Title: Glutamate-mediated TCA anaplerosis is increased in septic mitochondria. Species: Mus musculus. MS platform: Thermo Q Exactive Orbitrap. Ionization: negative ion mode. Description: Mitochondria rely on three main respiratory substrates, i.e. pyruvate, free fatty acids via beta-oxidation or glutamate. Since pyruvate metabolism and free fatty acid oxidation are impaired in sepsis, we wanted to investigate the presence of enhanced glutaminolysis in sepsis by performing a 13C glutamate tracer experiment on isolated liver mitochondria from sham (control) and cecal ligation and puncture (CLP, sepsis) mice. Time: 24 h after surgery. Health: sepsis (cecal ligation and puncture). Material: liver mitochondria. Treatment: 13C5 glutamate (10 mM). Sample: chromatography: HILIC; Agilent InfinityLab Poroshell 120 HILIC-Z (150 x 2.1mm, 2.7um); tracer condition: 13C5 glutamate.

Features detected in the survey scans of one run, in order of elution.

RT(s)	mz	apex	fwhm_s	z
96	496.180	2.4e5	9	-
97	473.164	1.2e6	15	-
97	159.103	9.5e5	25	-
97	94.030	7.5e5	17	-
97	554.183	6.0e5	11	-
97	134.047	4.7e5	10	-
97	82.586	4.0e5	3	-
97	85.030	3.5e5	7	-
97	342.101	3.5e5	5	-
97	557.221	2.4e5	11	-
97	448.159	2.2e5	10	-
97	211.065	5.1e5	24	-
97	131.035	4.4e5	8	-
98	129.020	2.5e5	33	-
99	212.076	4.1e6	5	-
99	341.099	3.2e6	11	1
99	401.119	1.2e6	10	-
99	87.009	5.4e5	5	-
99	99.147	2.9e5	18	-
99	101.025	1.2e6	3	-
99	75.009	1.0e6	6	-
99	658.235	2.4e5	14	-
100	404.106	1.7e6	25	-
100	105.038	8.6e5	5	-
100	181.010	8.3e5	6	-
100	121.030	7.5e5	12	-
100	116.072	5.5e5	12	-
100	87.009	4.4e5	7	-
101	89.024	1.9e6	7	-
101	765.227	7.3e5	21	-
101	113.025	6.1e5	3	-
101	559.237	9.9e5	19	-
101	76.139	7.5e5	5	-
101	684.260	5.3e5	6	-
101	79.957	4.9e5	3	-
102	181.010	9.1e5	2	-
102	341.138	2.3e5	7	-
103	529.227	1.1e6	19	1
103	71.014	5.6e5	11	-
104	212.076	4.1e6	5	-
104	101.025	1.2e6	5	-
104	179.057	1.1e6	8	-
104	171.103	3.9e5	14	-
104	89.025	1.2e6	9	-
104	75.009	1.2e6	116	-
104	89.024	1.0e6	3	-
104	103.040	9.6e5	8	-
104	401.121	8.2e5	7	-
105	113.025	4.4e5	21	-
105	99.009	3.3e5	120	-
105	187.109	5.7e5	14	-
105	134.048	4.8e5	10	-
105	342.102	3.3e5	7	-
106	75.916	3.6e6	3	-
106	832.274	3.5e5	12	-
106	766.230	2.6e5	21	-
106	414.109	2.4e5	21	-
106	208.059	4.4e5	10	-
107	522.185	9.2e5	11	1
107	127.015	5.9e5	4	-
107	144.067	2.3e5	118	-
108	401.097	2.9e5	11	1
108	490.162	2.1e6	21	1
108	221.067	7.8e5	22	-
108	208.072	4.3e5	13	-
109	400.093	1.7e6	20	-
109	79.957	8.6e5	12	-
109	89.025	6.8e5	15	-
110	75.917	3.2e6	2	-
110	116.072	6.3e5	5	-
110	181.010	1.9e6	5	-
110	208.071	8.9e5	10	-
110	87.009	3.7e5	114	-
110	914.274	2.3e5	12	-
111	209.071	3.3e5	7	-
111	401.146	2.7e5	9	-
112	221.025	3.0e6	5	-
113	181.010	2.6e6	16	-
113	79.957	1.1e6	6	-
113	101.025	8.4e5	106	1
113	134.048	8.4e5	109	-
113	116.072	8.0e5	4	-
113	223.021	9.0e5	24	-
113	417.138	6.2e5	6	1
113	183.006	5.6e5	22	-
113	263.036	4.6e5	13	1
113	140.995	4.2e5	24	-
113	142.991	3.7e5	25	-
113	166.995	2.9e5	28	-
114	102.976	1.6e6	12	-
114	103.040	7.4e5	113	-
114	139.000	3.2e5	31	-
114	192.974	2.4e5	13	-
114	781.234	2.2e5	23	1
115	212.076	4.8e6	10	-
115	178.958	1.2e6	9	-
116	483.135	9.8e5	18	-
116	423.113	4.7e5	18	-
116	341.106	7.7e5	5	-
116	632.186	2.9e5	17	-
117	267.147	6.0e5	10	1
119	230.115	2.6e5	15	1
122	179.015	2.0e6	18	1
122	148.044	1.4e6	23	1
122	203.105	9.0e5	20	1
122	79.957	8.4e5	33	-
122	208.060	6.4e5	16	-
122	159.030	3.7e5	119	-
122	208.061	4.3e5	36	-
123	89.025	6.0e5	4	-
123	207.010	4.3e5	29	-
125	417.139	6.2e5	11	-
126	162.020	4.0e5	30	-
126	164.999	2.6e5	32	-
127	147.020	3.7e5	126	1
127	256.993	2.2e5	29	-
127	94.030	7.6e5	110	-
127	146.025	4.6e5	111	-
129	343.114	6.1e5	6	-
129	341.106	4.5e5	4	-
129	341.100	2.2e5	4	-
130	683.226	3.5e6	3	1
133	130.088	2.6e6	5	-
133	249.979	2.8e5	106	-
135	89.025	6.0e5	95	-
136	130.088	3.5e6	5	-
136	244.131	8.6e5	35	-
136	114.056	6.0e5	109	-
136	205.066	3.6e5	47	-
136	235.077	2.7e5	40	-
136	320.174	2.3e5	15	1
138	130.088	3.5e6	3	-
138	141.017	2.9e6	13	-
138	258.147	8.1e5	40	-
143	208.071	3.5e5	26	1
143	173.094	1.2e6	34	1
145	267.100	2.7e5	41	-
148	251.105	3.6e5	38	-
151	472.206	4.1e5	14	1
151	79.957	4.2e5	14	-
157	212.076	5.2e6	10	-
157	361.143	3.4e5	36	-
157	180.067	3.0e6	37	-
162	180.067	3.5e6	10	1
163	212.091	1.1e6	38	-
164	283.165	3.1e5	32	-
164	79.957	3.7e5	5	-
166	452.136	2.3e6	21	1
166	208.061	3.3e5	15	-
168	243.063	8.6e5	18	-
168	79.957	3.6e5	8	-
168	279.040	3.4e5	19	-
170	188.113	3.0e5	16	1
171	187.109	3.8e6	15	-
174	217.120	3.3e6	13	1
174	173.094	7.8e5	16	1
174	231.136	5.3e5	43	-
174	151.027	2.3e5	17	-
174	198.076	2.2e5	35	-
177	208.061	2.9e5	25	-
182	127.015	7.8e5	78	-
183	159.103	1.0e6	103	-
183	121.030	8.4e5	117	-
183	244.131	6.8e5	16	-
183	203.105	4.0e5	14	1
183	240.136	2.3e5	15	1
186	232.976	2.2e5	110	-
187	79.957	3.7e5	16	-
192	141.017	3.7e6	3	-
192	156.103	9.1e5	117	-
192	156.013	7.1e5	110	-
192	201.125	3.9e5	64	-
193	219.082	7.2e5	11	1
196	208.061	2.6e5	21	-
200	208.061	3.0e5	18	-
200	136.041	4.1e5	130	1
200	201.026	3.8e5	110	-
201	122.025	8.1e5	125	-
203	141.017	4.4e6	11	-
203	235.077	5.0e5	18	-
211	127.015	8.1e5	34	1
211	141.017	4.4e6	8	-
215	244.131	1.5e6	8	1
215	217.004	1.1e6	91	-
215	127.002	8.5e5	37	-
216	140.108	7.3e5	111	-
216	99.009	2.9e5	10	-
216	322.188	2.3e5	91	1
217	79.957	9.9e5	3	-
217	372.072	2.2e5	29	1
218	276.053	5.1e5	23	-
219	290.069	2.4e6	12	-
219	209.063	2.1e6	25	-
219	453.204	4.0e5	7	1
220	79.957	3.9e6	2	-
220	94.030	5.0e5	6	-
220	121.030	5.0e5	3	-
221	102.976	1.9e6	11	-
221	101.025	6.6e5	10	-
221	103.040	4.8e5	8	1
